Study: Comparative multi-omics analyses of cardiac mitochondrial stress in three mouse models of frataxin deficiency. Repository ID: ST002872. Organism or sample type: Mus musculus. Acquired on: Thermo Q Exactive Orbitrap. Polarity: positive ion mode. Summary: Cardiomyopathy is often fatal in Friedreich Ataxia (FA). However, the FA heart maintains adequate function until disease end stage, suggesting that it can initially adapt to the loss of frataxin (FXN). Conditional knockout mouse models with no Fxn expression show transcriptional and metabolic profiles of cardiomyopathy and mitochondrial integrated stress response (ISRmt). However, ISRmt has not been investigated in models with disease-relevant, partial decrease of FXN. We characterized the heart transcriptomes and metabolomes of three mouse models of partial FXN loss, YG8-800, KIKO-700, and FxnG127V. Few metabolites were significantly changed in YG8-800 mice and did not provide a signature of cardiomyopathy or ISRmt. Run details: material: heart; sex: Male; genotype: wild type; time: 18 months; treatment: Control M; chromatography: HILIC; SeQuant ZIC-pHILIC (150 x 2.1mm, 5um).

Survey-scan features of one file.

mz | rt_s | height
384.089 | 635 | 2.9e5
132.079 | 635 | 2.9e5
85.048 | 635 | 2.2e5
447.347 | 635 | 2.2e5
668.190 | 635 | 2.1e5
86.060 | 636 | 3.5e5
146.165 | 636 | 2.1e5
793.205 | 636 | 2.1e5
126.051 | 636 | 1.8e5
116.143 | 636 | 1.6e5
255.028 | 636 | 1.4e5
543.175 | 637 | 4.0e5
87.044 | 637 | 2.3e5
135.055 | 637 | 1.3e5
213.160 | 637 | 1.3e5
810.132 | 637 | 1.3e5
337.143 | 637 | 6.4e4
75.031 | 637 | 5.8e4
147.097 | 639 | 2.4e5
114.063 | 639 | 1.4e5
389.345 | 639 | 1.3e5
112.039 | 639 | 1.3e5
918.219 | 639 | 1.2e5
435.053 | 639 | 1.1e5
228.232 | 639 | 1.1e5
267.076 | 639 | 1.1e5
202.123 | 640 | 2.6e5
574.095 | 640 | 1.8e5
139.018 | 640 | 1.4e5
274.092 | 640 | 1.4e5
310.113 | 640 | 1.4e5
190.050 | 640 | 1.3e5
185.165 | 640 | 1.1e5
127.061 | 640 | 9.7e4
310.038 | 641 | 2.1e5
199.180 | 641 | 1.3e5
99.055 | 641 | 1.3e5
179.064 | 641 | 1.1e5
169.058 | 642 | 3.6e5
147.086 | 642 | 2.1e5
